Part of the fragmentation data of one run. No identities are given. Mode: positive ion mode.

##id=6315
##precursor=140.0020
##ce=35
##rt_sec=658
ProductMz & Abund \\
69.0338 & 1000 \\
70.0653 & 341 \\
79.0932 & 378 \\
85.0439 & 308 \\
128.9090 & 371 \\

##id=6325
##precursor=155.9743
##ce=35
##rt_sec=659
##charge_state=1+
ProductMz & Abund \\
54.9503 & 568 \\
110.0717 & 927 \\
114.0917 & 1000 \\
130.1722 & 696 \\
132.9591 & 809 \\
147.9730 & 628 \\

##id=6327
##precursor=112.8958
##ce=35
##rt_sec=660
ProductMz & Abund \\
51.7631 & 721 \\
62.6363 & 859 \\
100.4519 & 843 \\
106.0031 & 808 \\
112.8960 & 1000 \\

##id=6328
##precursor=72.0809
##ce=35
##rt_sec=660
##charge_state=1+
ProductMz & Abund \\
52.8173 & 74 \\
62.4362 & 98 \\
63.7913 & 92 \\
66.5214 & 81 \\
68.6223 & 95 \\
70.3355 & 89 \\
72.0811 & 1000 \\

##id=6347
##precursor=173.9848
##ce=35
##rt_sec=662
ProductMz & Abund \\
58.0654 & 79 \\
72.0446 & 73 \\
100.0762 & 1000 \\
151.0101 & 65 \\

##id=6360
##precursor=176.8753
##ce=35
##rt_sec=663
ProductMz & Abund \\
51.4628 & 210 \\
59.4790 & 231 \\
60.8226 & 188 \\
66.2601 & 217 \\
79.0767 & 208 \\
125.4607 & 218 \\
127.7521 & 205 \\
141.5373 & 230 \\
146.0340 & 213 \\
176.8761 & 1000 \\

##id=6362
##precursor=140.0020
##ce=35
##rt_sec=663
ProductMz & Abund \\
50.9579 & 343 \\
69.0338 & 1000 \\
91.8801 & 356 \\
116.9992 & 333 \\
119.0778 & 315 \\

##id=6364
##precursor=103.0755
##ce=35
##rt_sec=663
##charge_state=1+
ProductMz & Abund \\
54.1799 & 425 \\
54.6661 & 331 \\
56.7325 & 380 \\
69.0706 & 347 \\
81.7769 & 438 \\
86.0967 & 1000 \\
91.4495 & 351 \\

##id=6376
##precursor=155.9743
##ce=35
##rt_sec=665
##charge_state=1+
ProductMz & Abund \\
101.9850 & 569 \\
103.1300 & 612 \\
110.0718 & 1000 \\
114.0919 & 867 \\
132.1689 & 617 \\

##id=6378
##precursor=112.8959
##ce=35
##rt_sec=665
ProductMz & Abund \\
52.0378 & 779 \\
79.0914 & 842 \\
90.9628 & 937 \\
99.9913 & 1000 \\
112.8959 & 942 \\

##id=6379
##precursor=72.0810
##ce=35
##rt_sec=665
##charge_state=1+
ProductMz & Abund \\
56.9298 & 78 \\
58.2890 & 90 \\
72.0812 & 1000 \\

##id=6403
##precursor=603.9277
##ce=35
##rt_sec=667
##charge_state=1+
ProductMz & Abund \\
155.0448 & 491 \\
176.8756 & 1000 \\
359.1780 & 515 \\
561.9163 & 824 \\

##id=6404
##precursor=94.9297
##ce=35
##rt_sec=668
ProductMz & Abund \\
55.2285 & 923 \\
59.2278 & 812 \\
61.3387 & 1000 \\
66.2063 & 804 \\
72.1415 & 774 \\
75.1663 & 924 \\
78.8826 & 901 \\
82.2035 & 946 \\
88.7927 & 812 \\
89.1006 & 841 \\

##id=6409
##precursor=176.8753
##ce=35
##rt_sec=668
ProductMz & Abund \\
53.0069 & 203 \\
61.0010 & 219 \\
89.9434 & 201 \\
92.8803 & 184 \\
136.9647 & 204 \\
147.0058 & 248 \\
176.8762 & 1000 \\

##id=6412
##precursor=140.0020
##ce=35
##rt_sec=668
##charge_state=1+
ProductMz & Abund \\
57.9294 & 500 \\
69.0338 & 1000 \\
78.9364 & 484 \\

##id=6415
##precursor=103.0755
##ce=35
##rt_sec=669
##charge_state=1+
ProductMz & Abund \\
59.9958 & 378 \\
85.2536 & 366 \\
86.0967 & 1000 \\

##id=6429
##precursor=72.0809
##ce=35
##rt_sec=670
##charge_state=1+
ProductMz & Abund \\
54.5360 & 89 \\
72.0812 & 1000 \\

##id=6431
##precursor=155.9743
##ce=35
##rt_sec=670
ProductMz & Abund \\
84.9782 & 423 \\
114.0917 & 1000 \\
136.1175 & 411 \\
149.0465 & 438 \\

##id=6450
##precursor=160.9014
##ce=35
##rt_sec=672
ProductMz & Abund \\
50.4647 & 407 \\
50.8635 & 415 \\
63.6788 & 468 \\
65.0534 & 413 \\
112.8154 & 551 \\
117.3563 & 518 \\
123.6210 & 451 \\
160.9019 & 1000 \\

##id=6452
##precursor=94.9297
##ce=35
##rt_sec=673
ProductMz & Abund \\
52.0351 & 1000 \\
64.9580 & 967 \\
94.9300 & 991 \\

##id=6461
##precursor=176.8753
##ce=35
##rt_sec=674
ProductMz & Abund \\
56.0669 & 180 \\
57.0097 & 220 \\
103.9253 & 176 \\
126.8719 & 227 \\
176.8760 & 1000 \\

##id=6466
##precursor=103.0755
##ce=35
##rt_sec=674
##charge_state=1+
ProductMz & Abund \\
57.4967 & 375 \\
70.4270 & 358 \\
78.4961 & 329 \\
78.8263 & 322 \\
86.0967 & 1000 \\
94.9439 & 346 \\

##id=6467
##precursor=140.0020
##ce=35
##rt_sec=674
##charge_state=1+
ProductMz & Abund \\
52.7085 & 444 \\
53.1056 & 467 \\
65.3573 & 460 \\
69.0336 & 1000 \\
94.6146 & 547 \\

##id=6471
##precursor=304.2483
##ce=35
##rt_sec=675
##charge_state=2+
ProductMz & Abund \\
55.1575 & 70 \\
59.9965 & 64 \\
63.2326 & 69 \\
64.5712 & 65 \\
69.0703 & 691 \\
77.5746 & 67 \\
83.2629 & 69 \\
99.8928 & 80 \\
103.7787 & 70 \\
110.8528 & 64 \\
111.1173 & 1000 \\
112.8960 & 170 \\
121.8060 & 68 \\
155.2461 & 66 \\
160.9019 & 68 \\
199.1698 & 206 \\
227.8195 & 75 \\
333.9816 & 83 \\
441.1300 & 72 \\
469.4988 & 66 \\
541.2394 & 72 \\
565.7280 & 68 \\

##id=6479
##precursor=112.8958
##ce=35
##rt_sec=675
ProductMz & Abund \\
50.0158 & 815 \\
56.9125 & 706 \\
58.9150 & 720 \\
112.8959 & 1000 \\

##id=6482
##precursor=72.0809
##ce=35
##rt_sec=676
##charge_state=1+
ProductMz & Abund \\
57.5376 & 86 \\
61.4008 & 90 \\
72.0812 & 1000 \\

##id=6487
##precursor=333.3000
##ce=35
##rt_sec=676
ProductMz & Abund \\
57.0702 & 793 \\
73.8997 & 746 \\
88.8982 & 723 \\
120.8506 & 724 \\
152.8249 & 762 \\
152.9044 & 851 \\
176.8759 & 1000 \\
200.0141 & 821 \\
247.0514 & 766 \\
281.1417 & 771 \\

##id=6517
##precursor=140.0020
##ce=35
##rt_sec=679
ProductMz & Abund \\
51.4394 & 473 \\
51.6524 & 377 \\
66.5015 & 377 \\
69.0338 & 1000 \\
74.6386 & 396 \\
107.6817 & 391 \\

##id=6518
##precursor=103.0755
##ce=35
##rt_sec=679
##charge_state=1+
ProductMz & Abund \\
59.9465 & 378 \\
59.9959 & 346 \\
69.9744 & 342 \\
86.0967 & 1000 \\

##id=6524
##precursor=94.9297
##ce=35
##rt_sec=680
ProductMz & Abund \\
52.0433 & 839 \\
54.2941 & 965 \\
58.0947 & 807 \\
63.7279 & 926 \\
65.6147 & 1000 \\
69.8334 & 845 \\
82.8145 & 949 \\

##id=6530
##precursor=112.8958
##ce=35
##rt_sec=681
ProductMz & Abund \\
50.6162 & 829 \\
59.0757 & 1000 \\
59.8312 & 978 \\
88.4046 & 810 \\

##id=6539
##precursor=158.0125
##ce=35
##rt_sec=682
ProductMz & Abund \\
58.0654 & 1000 \\
100.9436 & 504 \\
124.9636 & 408 \\

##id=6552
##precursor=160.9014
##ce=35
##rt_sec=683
ProductMz & Abund \\
54.1519 & 482 \\
62.0181 & 457 \\
71.6420 & 528 \\
93.0133 & 517 \\
160.9018 & 1000 \\

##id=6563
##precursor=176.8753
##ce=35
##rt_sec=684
ProductMz & Abund \\
51.0970 & 147 \\
53.5780 & 160 \\
55.1371 & 162 \\
59.4635 & 169 \\
60.2349 & 136 \\
93.2265 & 159 \\
94.9368 & 161 \\
105.3472 & 149 \\
122.4393 & 175 \\
137.6761 & 165 \\
153.0552 & 152 \\
157.3831 & 172 \\
176.8759 & 1000 \\

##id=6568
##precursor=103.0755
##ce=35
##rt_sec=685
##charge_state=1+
ProductMz & Abund \\
59.0628 & 268 \\
71.6296 & 280 \\
83.2452 & 303 \\
83.7231 & 284 \\
86.0966 & 1000 \\
89.3866 & 276 \\

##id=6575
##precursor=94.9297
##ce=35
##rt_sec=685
ProductMz & Abund \\
50.9983 & 710 \\
55.9999 & 783 \\
59.0682 & 698 \\
86.9278 & 946 \\
94.9298 & 1000 \\

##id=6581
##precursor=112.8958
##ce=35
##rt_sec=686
ProductMz & Abund \\
57.4068 & 805 \\
65.7862 & 796 \\
70.3183 & 923 \\
70.7535 & 789 \\
112.8960 & 1000 \\

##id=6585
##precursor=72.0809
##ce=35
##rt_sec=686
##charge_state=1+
ProductMz & Abund \\
53.4209 & 95 \\
53.5493 & 113 \\
66.2065 & 92 \\
72.0812 & 1000 \\

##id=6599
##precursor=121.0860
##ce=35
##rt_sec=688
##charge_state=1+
ProductMz & Abund \\
60.4554 & 997 \\
60.7831 & 838 \\
61.6978 & 851 \\
62.7376 & 810 \\
64.9651 & 836 \\
65.1513 & 856 \\
77.2630 & 808 \\
78.5566 & 830 \\
80.7798 & 792 \\
83.5973 & 833 \\
91.4340 & 759 \\
94.4969 & 1000 \\
100.1889 & 863 \\
104.2415 & 920 \\
119.2098 & 846 \\

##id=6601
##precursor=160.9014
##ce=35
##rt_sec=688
ProductMz & Abund \\
50.9028 & 912 \\
75.3489 & 603 \\
76.4078 & 600 \\
84.4344 & 571 \\
89.7442 & 591 \\
95.7522 & 625 \\
115.0768 & 635 \\
122.3314 & 628 \\
144.7777 & 602 \\
160.9011 & 1000 \\

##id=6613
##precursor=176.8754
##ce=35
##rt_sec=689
ProductMz & Abund \\
67.8805 & 170 \\
78.0690 & 189 \\
104.0072 & 202 \\
173.9375 & 189 \\
176.8757 & 1000 \\

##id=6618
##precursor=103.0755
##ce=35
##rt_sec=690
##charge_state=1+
ProductMz & Abund \\
65.6169 & 335 \\
69.0703 & 335 \\
69.8290 & 349 \\
75.2784 & 302 \\
86.0967 & 1000 \\
100.8863 & 340 \\

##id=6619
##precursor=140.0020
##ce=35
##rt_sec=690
ProductMz & Abund \\
62.0107 & 440 \\
62.9462 & 381 \\
69.0338 & 1000 \\
93.1170 & 385 \\
94.9597 & 384 \\
98.0387 & 352 \\
115.9267 & 339 \\

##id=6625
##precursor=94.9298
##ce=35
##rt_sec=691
ProductMz & Abund \\
56.3362 & 744 \\
57.1194 & 845 \\
58.6178 & 790 \\
60.1014 & 818 \\
64.9699 & 882 \\
65.7447 & 963 \\
71.2473 & 1000 \\
84.7697 & 817 \\
86.5280 & 967 \\
88.0696 & 884 \\
89.6360 & 811 \\

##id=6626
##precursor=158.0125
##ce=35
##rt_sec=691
ProductMz & Abund \\
53.0360 & 379 \\
58.0654 & 1000 \\
149.9711 & 487 \\
149.9783 & 530 \\
149.9920 & 818 \\
149.9989 & 889 \\
150.0060 & 670 \\
150.0124 & 516 \\
150.9114 & 427 \\

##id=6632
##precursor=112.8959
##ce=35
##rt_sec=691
ProductMz & Abund \\
53.1023 & 766 \\
65.3905 & 694 \\
78.7086 & 575 \\
102.0277 & 640 \\
103.1789 & 658 \\
110.6551 & 591 \\
112.8961 & 1000 \\

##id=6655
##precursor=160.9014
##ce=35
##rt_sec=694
ProductMz & Abund \\
54.9016 & 678 \\
66.9494 & 611 \\
119.8494 & 757 \\
160.9020 & 1000 \\

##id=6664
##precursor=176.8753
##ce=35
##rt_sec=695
ProductMz & Abund \\
78.0109 & 177 \\
136.1519 & 238 \\
144.9099 & 220 \\
154.8530 & 223 \\
176.8763 & 1000 \\

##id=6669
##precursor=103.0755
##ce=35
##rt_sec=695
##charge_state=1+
ProductMz & Abund \\
63.6311 & 353 \\
63.9690 & 323 \\
70.0864 & 296 \\
73.2314 & 363 \\
86.0968 & 1000 \\
87.1464 & 315 \\
88.1412 & 318 \\
94.2019 & 319 \\
94.3790 & 333 \\
96.7806 & 384 \\

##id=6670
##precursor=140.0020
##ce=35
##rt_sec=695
ProductMz & Abund \\
50.2131 & 462 \\
60.3362 & 450 \\
69.0337 & 1000 \\
87.3360 & 434 \\
93.5701 & 443 \\
116.3673 & 458 \\

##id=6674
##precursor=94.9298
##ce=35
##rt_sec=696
ProductMz & Abund \\
53.4442 & 849 \\
54.8868 & 879 \\
57.0723 & 860 \\
60.0037 & 1000 \\
74.4013 & 945 \\
81.6562 & 858 \\

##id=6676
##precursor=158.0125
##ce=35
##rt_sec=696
ProductMz & Abund \\
58.0654 & 1000 \\
106.0964 & 654 \\
122.0350 & 680 \\

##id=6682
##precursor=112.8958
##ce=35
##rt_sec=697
ProductMz & Abund \\
54.9389 & 643 \\
77.0934 & 658 \\
109.8945 & 649 \\
112.8960 & 1000 \\

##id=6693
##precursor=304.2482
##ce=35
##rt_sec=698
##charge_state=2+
ProductMz & Abund \\
65.6140 & 72 \\
69.0702 & 666 \\
80.1826 & 65 \\
82.5648 & 79 \\
111.1173 & 1000 \\
112.8961 & 170 \\
114.8933 & 170 \\
177.4104 & 81 \\
188.0105 & 82 \\
191.0332 & 77 \\
199.1696 & 209 \\
217.1739 & 70 \\
218.8269 & 70 \\
311.4896 & 71 \\
405.0945 & 72 \\
408.5151 & 89 \\

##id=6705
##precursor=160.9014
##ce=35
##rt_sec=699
ProductMz & Abund \\
73.5730 & 488 \\
86.7079 & 422 \\
93.7126 & 479 \\
109.3629 & 407 \\
115.0674 & 484 \\
126.7146 & 396 \\
160.9018 & 1000 \\

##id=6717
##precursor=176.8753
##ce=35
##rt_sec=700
ProductMz & Abund \\
55.5675 & 202 \\
62.2428 & 182 \\
64.3992 & 171 \\
67.1241 & 163 \\
85.4967 & 192 \\
88.5458 & 179 \\
92.3989 & 158 \\
175.0590 & 208 \\
176.8761 & 1000 \\

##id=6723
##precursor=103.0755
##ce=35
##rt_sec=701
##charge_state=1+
ProductMz & Abund \\
52.3163 & 645 \\
73.1236 & 729 \\
86.0967 & 1000 \\

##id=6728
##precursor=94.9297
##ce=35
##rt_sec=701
ProductMz & Abund \\
52.9965 & 992 \\
75.0322 & 946 \\
94.9298 & 1000 \\

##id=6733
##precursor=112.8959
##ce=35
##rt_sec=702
ProductMz & Abund \\
51.9354 & 652 \\
57.0336 & 867 \\
112.8961 & 1000 \\

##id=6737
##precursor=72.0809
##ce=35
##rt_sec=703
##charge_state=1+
ProductMz & Abund \\
56.4146 & 110 \\
65.4992 & 123 \\
72.0811 & 1000 \\

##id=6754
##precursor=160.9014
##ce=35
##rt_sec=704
ProductMz & Abund \\
65.0911 & 324 \\
87.1241 & 310 \\
150.0208 & 384 \\
160.9018 & 1000 \\

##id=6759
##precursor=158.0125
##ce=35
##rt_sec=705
ProductMz & Abund \\
58.0653 & 605 \\
80.9075 & 459 \\
96.8642 & 422 \\
140.0740 & 475 \\
149.9920 & 616 \\
149.9994 & 1000 \\

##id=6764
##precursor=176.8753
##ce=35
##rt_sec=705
ProductMz & Abund \\
52.7705 & 211 \\
57.1991 & 167 \\
72.9374 & 185 \\
73.1306 & 184 \\
75.5253 & 170 \\
128.9198 & 218 \\
176.8759 & 1000 \\

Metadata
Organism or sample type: Vibrio cholerae
Instrument: Thermo Fusion Orbitrap
Sample: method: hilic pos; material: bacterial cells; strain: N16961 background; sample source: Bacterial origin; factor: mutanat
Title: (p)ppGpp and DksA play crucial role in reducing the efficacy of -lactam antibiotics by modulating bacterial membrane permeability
